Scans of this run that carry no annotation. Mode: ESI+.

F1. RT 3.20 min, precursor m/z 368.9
336.9/999,343.2/690,327.9/659,327.9/649,325.4/598,276.9/587,282.3/536,138.9/525,293.9/525,357.9/505,320.1/494,348.9/494,343.2/484,354.9/484,366.2/474,309.4/463,329.9/463,348.2/463,366.0/463,175.9/453,284.9/453,223.2/443,343.9/433,270.9/422,328.4/422,319.0/412,247.9/402,306.4/402

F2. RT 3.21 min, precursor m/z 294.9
232.9/999,215.9/722,214.9/569,246.1/561,281.6/503,182.0/445,180.7/438,263.4/430,292.4/430,261.9/408,278.9/387,136.9/357,266.4/357,294.9/357,276.0/350,269.9/343,255.6/328,286.5/328,295.1/328,199.0/321,250.4/321,273.1/321,113.0/314,237.1/314,280.9/314,293.1/314,205.1/306,213.1/299

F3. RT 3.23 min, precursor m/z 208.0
185.0/999,176.0/619,185.5/405,157.9/386,139.0/343,148.9/319,200.9/319,121.0/313,168.9/313,134.1/300,149.0/300,126.0/288,188.0/288,167.0/282,183.9/276,167.0/270,169.1/251,191.9/251,143.0/245,178.1/245,136.0/233,194.9/233,175.0/221,205.5/221,174.5/215,149.1/208,127.8/202,154.0/202

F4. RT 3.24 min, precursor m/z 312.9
294.9/999,312.9/333,311.2/186,258.9/165,230.9/163,276.9/154,282.1/144,299.4/144,299.9/142,295.4/140,296.9/137,237.9/133,238.9/133,239.9/123,263.4/123,269.0/123,147.1/121,267.9/121,144.6/119,291.4/116,232.9/114,245.1/112,269.9/109,277.9/105,295.9/102,158.9/98,225.2/98,296.3/98

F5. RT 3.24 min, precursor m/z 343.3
240.2/999,241.2/371,307.5/195,320.4/195,307.4/189,293.9/186,175.1/183,171.0/176,266.9/173,261.4/170,275.4/166,341.2/160,184.2/154,153.9/150,239.1/147,324.2/147,253.5/144,305.9/144,312.2/144,339.4/144,343.3/144,281.9/141,291.9/141,331.2/141,183.2/138,282.1/138,290.9/138,230.0/135

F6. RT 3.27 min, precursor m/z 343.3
240.2/999,313.2/335,241.2/252,343.3/236,274.1/189,110.4/179,329.9/169,158.3/166,272.4/166,297.9/159,332.9/156,341.2/156,189.1/149,260.9/146,331.2/146,134.9/139,240.9/136,242.3/136,245.1/136,291.4/136,203.0/133,278.1/133,332.6/133,298.2/129,235.9/126,277.2/126,295.0/126,328.2/126

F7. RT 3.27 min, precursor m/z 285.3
244.9/999,230.9/863,261.4/808,262.9/663,168.4/618,121.9/572,209.9/563,251.9/554,285.3/554,260.9/545,272.4/509,223.1/490,216.4/472,262.4/472,199.0/454,254.4/454,271.9/445,224.2/427,229.2/418,248.0/418,272.6/418,258.9/409,285.2/409,226.9/400,244.4/400,233.9/390,195.2/381,213.2/381

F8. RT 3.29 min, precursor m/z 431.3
431.3/999,356.3/86,374.0/70,359.9/66,401.5/66,314.8/60,350.9/60,431.3/60,383.9/59,429.2/58,376.8/56,414.8/55,243.9/54,388.9/54,364.9/53,392.8/53,223.1/52,304.9/52,336.9/52,393.0/52,283.1/51,121.7/49,317.2/49,301.6/48,384.4/48,336.1/46,192.1/45,282.9/45

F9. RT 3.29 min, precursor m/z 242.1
233.1/999,242.1/987,215.1/629,224.1/567,172.1/518,240.2/506,230.9/419,149.1/413,233.6/382,218.4/370,199.9/364,170.1/358,210.6/358,200.9/351,215.2/351,224.1/351,225.2/351,231.6/351,203.9/339,232.1/333,229.6/327,157.0/321,144.1/314,171.6/314,195.0/314,235.9/302,188.0/296,231.1/296

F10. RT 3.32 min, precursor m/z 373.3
355.3/999,354.9/576,373.3/355,372.9/227,356.3/221,336.9/189,145.1/151,373.3/143,319.2/130,342.9/126,171.1/122,315.5/122,282.9/118,339.9/118,355.9/114,362.9/111,268.9/109,338.3/109,115.1/107,137.1/107,319.6/107,127.4/105,183.0/105,353.9/105,182.1/103,295.1/103,320.9/103,334.4/101

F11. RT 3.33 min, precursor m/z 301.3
240.2/999,301.3/477,241.2/204,214.0/103,239.9/100,269.6/98,194.9/97,163.2/95,230.9/95,219.0/94,212.9/91,287.9/91,165.1/89,207.0/86,159.1/85,241.9/83,261.7/83,264.4/81,184.0/80,236.2/80,244.2/80,278.9/80,226.3/78,242.2/78,252.4/78,270.9/77,271.9/77,277.8/77

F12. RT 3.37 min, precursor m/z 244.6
187.1/999,185.9/545,212.4/545,200.6/509,239.9/500,136.7/490,189.1/490,225.6/481,161.1/472,231.4/463,203.1/454,227.6/454,201.0/445,230.9/445,157.0/436,201.1/427,212.9/427,208.1/418,224.4/409,162.0/390,206.6/390,212.0/390,212.1/390,185.5/381,226.0/381,244.9/381,120.2/372,134.9/372

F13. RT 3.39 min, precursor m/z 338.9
290.9/999,294.9/810,327.9/688,308.0/655,336.6/655,230.9/644,249.5/633,286.9/633,290.8/577,339.3/577,178.6/566,258.9/555,258.9/544,318.4/544,338.9/544,295.2/533,189.1/522,336.2/522,174.9/511,259.9/511,141.0/500,295.9/500,332.9/477,232.9/466,294.3/455,326.2/455,337.2/455,260.9/444

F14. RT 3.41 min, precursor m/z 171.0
134.9/999,130.0/731,153.0/653,171.0/575,148.0/490,146.0/431,143.5/366,135.9/353,107.0/327,116.0/327,126.0/287,126.0/287,131.0/287,169.1/268,137.5/261,143.0/255,131.9/248,141.0/235,110.0/229,131.0/215,155.0/202,140.0/196,110.0/183,125.0/170,116.9/163,130.1/137,136.0/137,146.7/131

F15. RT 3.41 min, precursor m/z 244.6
239.9/999,201.1/970,244.9/771,219.0/609,197.0/590,231.4/542,144.0/533,187.1/523,221.9/514,214.5/504,198.2/485,240.4/485,169.0/476,219.9/438,230.9/438,232.9/438,194.9/428,200.6/428,226.6/428,243.1/409,148.0/400,165.2/400,232.4/400,114.0/390,204.9/390,228.4/352,179.0/342,209.9/342

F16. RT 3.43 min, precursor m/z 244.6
191.6/999,205.6/755,194.9/699,135.0/688,197.9/688,212.5/688,222.4/688,187.1/677,221.9/655,177.9/633,211.9/633,178.0/621,219.6/610,224.1/610,203.9/588,207.1/588,231.4/588,230.9/577,234.6/577,210.1/566,245.0/566,204.6/521,133.5/510,219.0/510,239.9/510,144.0/500,226.0/500,237.2/500

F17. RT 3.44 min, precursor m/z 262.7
253.6/999,254.1/338,235.6/324,244.6/315,236.1/179,260.9/122,245.1/119,212.9/113,244.9/103,242.9/99,259.2/97,203.6/94,176.6/92,209.6/88,225.0/88,254.7/88,140.6/86,208.1/86,224.1/86,123.6/83,177.6/83,199.1/83,207.6/83,245.9/83,262.6/83,147.1/81,152.9/81,163.1/81

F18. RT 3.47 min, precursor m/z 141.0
141.0/999,101.9/404,98.0/266

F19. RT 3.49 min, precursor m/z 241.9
218.9/999,239.9/896,146.1/659,221.9/598,209.4/546,212.1/546,231.4/546,238.0/546,172.1/505,200.1/484,226.0/484,241.6/484,221.5/463,235.0/453,119.0/443,139.0/433,208.0/433,205.4/422,242.2/412,182.9/402,236.9/381,184.0/371,199.0/371,163.0/340,204.0/340,197.0/330,180.9/319,237.1/319

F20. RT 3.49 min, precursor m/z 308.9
309.1/999,304.9/644,284.9/570,218.9/551,290.9/551,248.6/532,220.9/514,274.9/514,232.9/504,261.9/504,210.4/495,262.1/495,263.9/486,276.2/476,241.9/458,194.4/448,258.2/448,272.9/448,176.9/420,238.4/420,286.9/401,251.9/392,205.9/383,230.9/383,126.0/373,262.4/373,268.9/373,276.4/373

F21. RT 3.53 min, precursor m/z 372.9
354.9/999,348.9/742,355.9/734,314.5/601,246.9/566,281.9/566,320.9/566,360.9/566,282.8/513,309.9/513,159.5/504,329.9/504,287.9/477,332.4/469,373.3/469,258.1/451,332.2/451,288.9/442,340.2/433,324.5/424,336.9/424,352.9/424,239.1/407,318.9/407,299.9/398,341.4/398,349.1/398,268.3/380

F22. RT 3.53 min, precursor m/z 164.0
126.0/999,116.0/660,144.0/589,143.6/580,98.0/571,112.9/544,132.5/518,143.0/508,125.0/500,136.9/464,164.1/419,125.8/410,160.0/392,98.0/339,138.1/339,134.0/321,150.1/303,133.9/232,137.0/170

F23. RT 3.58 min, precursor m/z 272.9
235.0/999,198.9/663,216.9/647,230.9/426,232.9/270,258.1/254,269.9/254,175.9/246,221.9/246,242.9/246,260.6/246,240.9/233,252.9/233,199.1/229,261.9/229,176.9/217,251.9/213,197.5/209,246.6/205,247.9/205,259.9/205,260.9/197,186.6/192,241.0/192,148.8/188,239.9/184,99.5/180,186.0/180

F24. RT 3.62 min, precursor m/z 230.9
229.1/999,212.9/678,158.1/407,194.9/400,202.9/400,200.9/378,222.9/371,182.9/364,190.6/364,202.6/342,157.9/335,158.9/328,183.9/328,169.1/307,176.9/271,214.4/271,214.9/257,221.9/257,159.1/250,231.2/243,151.0/214,215.0/214,230.9/214,186.9/185,194.9/171,166.4/164,182.2/157,189.0/157

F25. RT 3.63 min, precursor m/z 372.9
354.9/999,355.9/873,336.9/756,277.0/612,356.9/567,317.9/522,368.9/522,371.2/513,303.9/495,342.9/495,188.0/477,307.1/468,346.9/468,347.1/459,287.1/441,339.9/441,212.9/414,320.9/414,339.4/414,298.8/405,290.9/396,179.1/387,217.0/387,357.9/387,221.0/378,292.4/378,330.4/378,314.3/369

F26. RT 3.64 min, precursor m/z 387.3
387.3/999,369.3/644,115.1/375,346.9/371,318.9/339,290.9/330,275.9/326,335.4/277,282.9/273,310.9/273,351.3/273,273.9/265,363.2/253,367.5/245,306.9/241,231.7/236,341.8/236,274.9/232,336.9/232,387.4/228,291.4/224,340.5/224,320.9/220,245.9/216,286.9/216,311.8/216,354.9/216,269.9/208

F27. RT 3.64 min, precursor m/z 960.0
960.0/999,757.1/407,857.2/330,782.0/315,740.7/307,818.3/277,711.2/269,925.6/269,850.6/261,870.6/261,838.7/254,946.3/246,801.2/238,913.6/238,419.7/223,657.7/223,858.6/223,745.6/215,878.6/215,827.6/200,959.9/154,903.0/115,960.2/108,554.8/38

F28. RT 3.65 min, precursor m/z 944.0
944.0/999,794.3/562,745.1/437,832.6/369,108.0/361,824.9/361,197.1/327,882.9/319,695.1/294,761.0/277,698.7/260,825.7/260,845.6/260,944.1/227,717.0/210,884.6/210,863.8/193,516.3/134,132.9/109,732.7/92,760.7/84

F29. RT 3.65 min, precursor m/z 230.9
229.1/999,209.9/747,192.9/611,175.1/592,148.1/582,143.9/553,136.7/495,182.9/495,188.1/485,208.0/485,214.9/475,171.0/446,211.1/446,196.1/437,231.3/437,133.7/427,193.0/398,201.4/378,219.9/378,173.1/369,221.9/369,158.9/359,139.0/349,109.7/340,150.9/340,168.9/340,211.0/340,212.9/340

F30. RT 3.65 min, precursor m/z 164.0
126.0/999,143.0/710,113.5/560,132.1/541,122.6/504,138.1/495,134.0/486,164.0/486,150.1/467,126.0/430,102.0/420,144.0/420,125.0/411,147.0/411,122.0/392,134.9/392,134.5/336,140.0/318,148.0/299,153.0/271,125.0/243,162.1/187,138.9/140,144.0/84,104.0/75,159.3/65,117.6/47

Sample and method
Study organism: Montastraea annularis
Instrument: maXis
Method: maXis
Dataset: M annularis microbial community isolates
Tags: proteomics
